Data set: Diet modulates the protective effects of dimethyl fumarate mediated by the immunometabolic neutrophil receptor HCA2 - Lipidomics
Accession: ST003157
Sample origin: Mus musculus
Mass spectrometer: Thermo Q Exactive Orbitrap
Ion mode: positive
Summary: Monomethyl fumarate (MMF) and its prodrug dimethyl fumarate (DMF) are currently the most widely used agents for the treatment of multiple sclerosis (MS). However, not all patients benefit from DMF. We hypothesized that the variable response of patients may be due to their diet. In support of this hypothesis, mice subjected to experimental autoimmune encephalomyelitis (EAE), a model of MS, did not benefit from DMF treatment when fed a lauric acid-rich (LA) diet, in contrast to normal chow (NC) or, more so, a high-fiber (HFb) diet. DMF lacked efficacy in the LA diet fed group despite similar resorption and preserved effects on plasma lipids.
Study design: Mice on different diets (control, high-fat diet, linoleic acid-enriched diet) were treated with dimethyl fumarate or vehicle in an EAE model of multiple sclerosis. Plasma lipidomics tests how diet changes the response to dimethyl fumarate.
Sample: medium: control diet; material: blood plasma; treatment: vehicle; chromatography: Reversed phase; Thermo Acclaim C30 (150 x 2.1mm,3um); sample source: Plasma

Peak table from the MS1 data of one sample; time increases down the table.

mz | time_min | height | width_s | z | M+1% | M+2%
850.666 | 14.66 | 9.7e6 | 24 | 1 | 51 | -
659.500 | 14.66 | 4.2e6 | 9 | - | - | -
621.545 | 14.66 | 1.5e6 | 12 | 1 | 48 | -
711.514 | 14.66 | 1.4e6 | 9 | - | - | -
667.602 | 14.66 | 4.9e5 | 12 | - | - | -
853.682 | 14.66 | 2.7e5 | 12 | - | - | -
893.681 | 14.66 | 2.1e5 | 31 | - | - | -
846.632 | 14.71 | 8.1e6 | 16 | 1 | 54 | -
1431.191 | 14.71 | 2.9e6 | 9 | - | - | -
796.618 | 14.71 | 2.3e6 | 15 | 1 | 53 | -
872.649 | 14.71 | 2.3e6 | 15 | 1 | 59 | -
802.572 | 14.71 | 2.2e6 | 12 | - | - | -
917.672 | 14.71 | 1.3e6 | 27 | 1 | 44 | -
794.641 | 14.71 | 1.1e6 | 40 | - | - | -
916.678 | 14.71 | 1.1e6 | 15 | - | - | -
770.603 | 14.71 | 9.1e5 | 35 | - | - | -
781.556 | 14.71 | 4.2e5 | 37 | - | - | -
903.652 | 14.77 | 1.2e7 | 24 | 1 | 57 | 17
1593.265 | 14.77 | 4.1e6 | 12 | 1 | 98 | 55
828.643 | 14.77 | 3.8e6 | 19 | 1 | 51 | 14
971.640 | 14.77 | 3.3e6 | 24 | 1 | 48 | 15
798.637 | 14.77 | 3.2e6 | 19 | - | - | -
813.581 | 14.77 | 2.7e6 | 16 | - | - | -
1616.247 | 14.77 | 1.4e6 | 12 | 1 | 86 | -
835.582 | 14.77 | 1.3e6 | 18 | - | - | -
1247.990 | 14.77 | 1.2e6 | 13 | - | - | -
1343.986 | 14.77 | 1.0e6 | 16 | - | - | -
869.655 | 14.77 | 9.4e5 | 16 | 2 | 84 | -
1284.494 | 14.77 | 9.4e5 | 13 | 2 | 150 | -
872.731 | 14.77 | 8.6e5 | 18 | - | - | -
1619.281 | 14.77 | 6.8e5 | 24 | 1 | 133 | -
897.634 | 14.77 | 3.9e5 | 18 | - | - | -
961.609 | 14.77 | 3.2e5 | 21 | - | - | -
1242.003 | 14.81 | 1.2e7 | 13 | 2 | 175 | -
1648.843 | 14.81 | 1.1e7 | 13 | 1 | 77 | -
876.682 | 14.81 | 8.0e6 | 16 | 1 | 55 | 19
1275.997 | 14.81 | 6.3e6 | 13 | 2 | 134 | -
1716.328 | 14.81 | 5.4e6 | 13 | 1 | 131 | 62
851.637 | 14.81 | 4.4e6 | 21 | 1 | 57 | 25
1776.399 | 14.81 | 3.7e6 | 9 | - | - | -
1231.515 | 14.81 | 3.4e6 | 13 | - | - | -
836.165 | 14.81 | 3.3e6 | 16 | 1 | 23 | -
1637.332 | 14.81 | 2.9e6 | 13 | 1 | 148 | 96
1659.307 | 14.81 | 2.3e6 | 13 | 1 | 97 | 77
744.626 | 14.81 | 2.0e6 | 21 | 1 | 45 | -
1309.989 | 14.81 | 1.9e6 | 13 | 2 | 156 | -
776.589 | 14.81 | 1.9e6 | 16 | 1 | 62 | -
795.674 | 14.81 | 1.7e6 | 16 | 1 | 56 | -
2298.593 | 14.81 | 1.7e6 | 9 | - | - | -
1643.280 | 14.81 | 1.6e6 | 13 | 1 | 75 | -
1996.451 | 14.81 | 1.2e6 | 9 | - | - | -
1691.330 | 14.81 | 1.1e6 | 12 | - | - | -
1272.483 | 14.81 | 9.1e5 | 13 | 1 | 72 | -
1270.985 | 14.81 | 8.7e5 | 13 | 1 | 103 | -
1635.321 | 14.81 | 8.7e5 | 18 | 1 | 90 | -
984.700 | 14.81 | 5.9e5 | 12 | - | - | -
1784.320 | 14.81 | 5.0e5 | 16 | 1 | 170 | -
718.609 | 14.81 | 4.9e5 | 18 | - | - | -
1318.989 | 14.81 | 3.9e5 | 15 | - | - | -
1747.392 | 14.81 | 3.8e5 | 16 | - | - | -
902.700 | 14.81 | 3.3e5 | 21 | - | - | -
1506.899 | 14.86 | 7.3e6 | 15 | 1 | 77 | 32
962.718 | 14.86 | 4.6e6 | 12 | 1 | 72 | 28
1577.619 | 14.86 | 1.4e6 | 12 | 2 | 185 | -
591.570 | 14.86 | 1.2e6 | 24 | 1 | 43 | -
898.667 | 14.86 | 8.3e5 | 24 | 1 | 60 | -
1588.612 | 14.86 | 7.9e5 | 12 | 1 | 139 | -
1466.907 | 14.86 | 7.3e5 | 15 | - | - | -
904.152 | 14.86 | 6.1e5 | 16 | - | - | -
927.623 | 14.86 | 4.5e5 | 18 | - | - | -
913.607 | 14.86 | 4.5e5 | 16 | 1 | 91 | -
785.588 | 14.86 | 4.0e5 | 43 | - | - | -
860.651 | 14.86 | 3.8e5 | 34 | - | - | -
732.589 | 14.93 | 2.7e6 | 12 | 1 | 53 | -
1603.304 | 14.93 | 8.6e5 | 18 | 1 | 97 | -
893.623 | 14.93 | 8.5e5 | 24 | - | - | -
1182.275 | 14.93 | 6.6e5 | 12 | 2 | 120 | -
431.388 | 14.93 | 6.5e5 | 12 | - | - | -
1482.218 | 14.97 | 3.4e6 | 12 | 1 | 123 | 58
664.587 | 14.97 | 2.6e6 | 15 | - | - | -
629.550 | 14.97 | 2.5e6 | 15 | 1 | 50 | -
1625.287 | 14.97 | 1.7e6 | 21 | - | - | -
1039.627 | 14.97 | 1.6e6 | 24 | 1 | 51 | 17
890.662 | 14.97 | 1.4e6 | 15 | 1 | 67 | -
920.643 | 14.97 | 1.2e6 | 24 | 1 | 41 | -
1107.616 | 14.97 | 9.0e5 | 33 | 1 | 57 | -
667.603 | 14.97 | 3.7e5 | 21 | - | - | -
988.632 | 14.97 | 2.5e5 | 15 | - | - | -
812.614 | 15.02 | 1.1e7 | 19 | 1 | 63 | -
838.628 | 15.02 | 5.7e6 | 22 | 1 | 49 | -
669.542 | 15.02 | 5.6e6 | 15 | 1 | 47 | 10
1622.329 | 15.02 | 3.4e6 | 15 | 1 | 91 | -
994.725 | 15.02 | 2.3e6 | 12 | 1 | 74 | 29
880.601 | 15.02 | 1.9e6 | 15 | 1 | 42 | -
1600.362 | 15.02 | 9.2e5 | 9 | 1 | 120 | -
1229.501 | 15.02 | 7.6e5 | 12 | - | - | -
616.564 | 15.02 | 6.5e5 | 12 | - | - | -
1460.166 | 15.02 | 6.0e5 | 12 | - | - | -
864.645 | 15.02 | 5.9e5 | 18 | - | - | -
1281.838 | 15.02 | 4.5e5 | 19 | - | - | -
962.617 | 15.02 | 2.6e5 | 25 | - | - | -
804.552 | 15.02 | 2.1e5 | 21 | - | - | -
643.527 | 15.06 | 1.1e7 | 12 | 1 | 44 | 10
877.639 | 15.06 | 6.1e6 | 16 | 1 | 50 | 15
603.534 | 15.06 | 4.5e6 | 15 | - | - | -
638.572 | 15.06 | 4.0e6 | 15 | 1 | 45 | -
1430.188 | 15.06 | 3.6e6 | 12 | 1 | 93 | 45
756.591 | 15.06 | 3.3e6 | 16 | 1 | 47 | -
842.663 | 15.06 | 2.5e6 | 27 | 1 | 55 | 14
1596.310 | 15.06 | 2.3e6 | 12 | 1 | 109 | 49
819.694 | 15.06 | 1.4e6 | 16 | 1 | 48 | -
945.627 | 15.06 | 1.3e6 | 18 | 1 | 58 | -
825.622 | 15.06 | 1.0e6 | 16 | 1 | 65 | -
906.617 | 15.06 | 9.2e5 | 18 | 1 | 51 | -
894.629 | 15.06 | 8.8e5 | 18 | 1 | 50 | -
750.576 | 15.06 | 7.7e5 | 16 | 1 | 41 | -
1575.334 | 15.06 | 7.4e5 | 10 | - | - | -
1599.267 | 15.06 | 6.4e5 | 12 | - | - | -
1216.493 | 15.06 | 6.3e5 | 12 | - | - | -
659.500 | 15.06 | 5.7e5 | 12 | - | - | -
778.574 | 15.06 | 5.1e5 | 13 | 1 | 54 | -
867.610 | 15.06 | 4.8e5 | 16 | 1 | 62 | -
771.641 | 15.06 | 4.5e5 | 15 | - | - | -
935.591 | 15.06 | 4.4e5 | 28 | 1 | 48 | -
823.158 | 15.06 | 3.9e5 | 12 | - | - | -
1149.591 | 15.06 | 3.3e5 | 19 | - | - | -
841.674 | 15.06 | 3.3e5 | 12 | - | - | -
1618.277 | 15.06 | 3.2e5 | 15 | - | - | -
959.642 | 15.06 | 2.7e5 | 13 | - | - | -
846.718 | 15.06 | 2.1e5 | 17 | - | - | -
822.633 | 15.12 | 4.4e6 | 18 | 1 | 55 | -
641.587 | 15.12 | 4.0e6 | 13 | 1 | 50 | 12
933.716 | 15.12 | 3.4e6 | 13 | 1 | 57 | -
804.587 | 15.12 | 3.1e6 | 13 | 1 | 48 | -
826.569 | 15.12 | 1.7e6 | 15 | 1 | 48 | 26
601.517 | 15.12 | 1.3e6 | 13 | 1 | 42 | -
1569.271 | 15.12 | 1.3e6 | 13 | 1 | 74 | -
1013.613 | 15.12 | 1.0e6 | 20 | 1 | 45 | -
928.761 | 15.12 | 9.5e5 | 13 | 1 | 46 | -
861.686 | 15.12 | 6.4e5 | 13 | - | - | -
1591.250 | 15.12 | 6.4e5 | 13 | 1 | 87 | -
894.559 | 15.12 | 6.2e5 | 13 | 1 | 52 | -
1081.600 | 15.12 | 6.0e5 | 17 | 1 | 46 | -
670.635 | 15.12 | 5.7e5 | 10 | - | - | -
1613.232 | 15.12 | 5.2e5 | 13 | 1 | 112 | -
854.667 | 15.12 | 4.1e5 | 10 | - | - | -
599.504 | 15.12 | 2.0e5 | 15 | - | - | -
668.596 | 15.18 | 4.8e6 | 11 | 1 | 46 | 11
1619.329 | 15.18 | 3.0e6 | 9 | 1 | 109 | 65
839.701 | 15.18 | 2.4e6 | 17 | 1 | 62 | 11
628.604 | 15.18 | 2.3e6 | 11 | 1 | 49 | -
1645.346 | 15.18 | 1.7e6 | 11 | 1 | 90 | 50
646.614 | 15.18 | 1.2e6 | 11 | 1 | 39 | -
853.688 | 15.18 | 6.4e5 | 41 | - | - | -
907.699 | 15.18 | 6.1e5 | 19 | - | - | -
832.582 | 15.18 | 4.3e5 | 27 | - | - | -
1455.264 | 15.18 | 4.3e5 | 18 | - | - | -
800.623 | 15.18 | 3.4e5 | 23 | - | - | -
914.659 | 15.18 | 3.3e5 | 11 | 1 | 66 | -
810.683 | 15.23 | 9.8e6 | 8 | - | - | -
630.619 | 15.23 | 7.1e6 | 11 | 1 | 48 | 11
892.681 | 15.23 | 2.6e6 | 17 | 1 | 51 | 18
812.691 | 15.23 | 1.8e6 | 11 | - | - | -
913.690 | 15.23 | 1.6e6 | 17 | 1 | 52 | -
1642.341 | 15.23 | 1.6e6 | 11 | - | - | -
612.608 | 15.23 | 1.2e6 | 11 | 1 | 43 | -
900.652 | 15.23 | 7.9e5 | 10 | - | - | -
887.674 | 15.23 | 7.6e5 | 25 | 1 | 63 | -
861.654 | 15.23 | 7.3e5 | 10 | - | - | -
862.664 | 15.23 | 6.9e5 | 26 | - | - | -
873.696 | 15.23 | 4.9e5 | 15 | 1 | 54 | -
1036.626 | 15.23 | 4.3e5 | 10 | 1 | 49 | -
890.623 | 15.23 | 4.2e5 | 19 | - | - | -
908.740 | 15.23 | 4.0e5 | 15 | - | - | -
648.629 | 15.23 | 3.7e5 | 13 | - | - | -
610.593 | 15.23 | 2.7e5 | 11 | - | - | -
847.680 | 15.23 | 2.4e5 | 10 | - | - | -
988.736 | 15.27 | 2.4e5 | 10 | 1 | 74 | -
1217.825 | 15.27 | 2.3e5 | 9 | 1 | 72 | -
1195.843 | 15.27 | 2.1e5 | 10 | 1 | 85 | -
996.744 | 15.34 | 1.6e6 | 13 | 1 | 70 | 23
855.670 | 15.34 | 3.3e5 | 23 | 1 | 54 | -
1018.726 | 15.34 | 2.6e5 | 10 | 1 | 67 | -
881.684 | 15.37 | 4.7e5 | 16 | 1 | 54 | 27
555.582 | 15.37 | 4.2e5 | 11 | 1 | 44 | -
687.497 | 15.37 | 2.3e5 | 9 | - | - | -
758.607 | 15.39 | 7.4e6 | 14 | 1 | 48 | 11
529.462 | 15.39 | 3.8e6 | 11 | 1 | 39 | 7
671.523 | 15.39 | 2.8e6 | 11 | 1 | 43 | 12
617.588 | 15.39 | 2.5e6 | 12 | 1 | 45 | 10
666.568 | 15.39 | 2.0e6 | 11 | 1 | 44 | -
780.590 | 15.39 | 1.8e6 | 12 | 1 | 47 | -
802.572 | 15.39 | 1.2e6 | 14 | 1 | 43 | -
569.455 | 15.39 | 1.1e6 | 11 | 1 | 42 | -
545.457 | 15.39 | 6.8e5 | 11 | - | - | -
473.400 | 15.39 | 5.6e5 | 11 | 1 | 39 | -
870.559 | 15.39 | 4.9e5 | 14 | 1 | 54 | -
546.463 | 15.39 | 4.5e5 | 11 | - | - | -
938.546 | 15.39 | 3.8e5 | 14 | 1 | 38 | -
694.599 | 15.39 | 3.8e5 | 11 | 1 | 44 | -
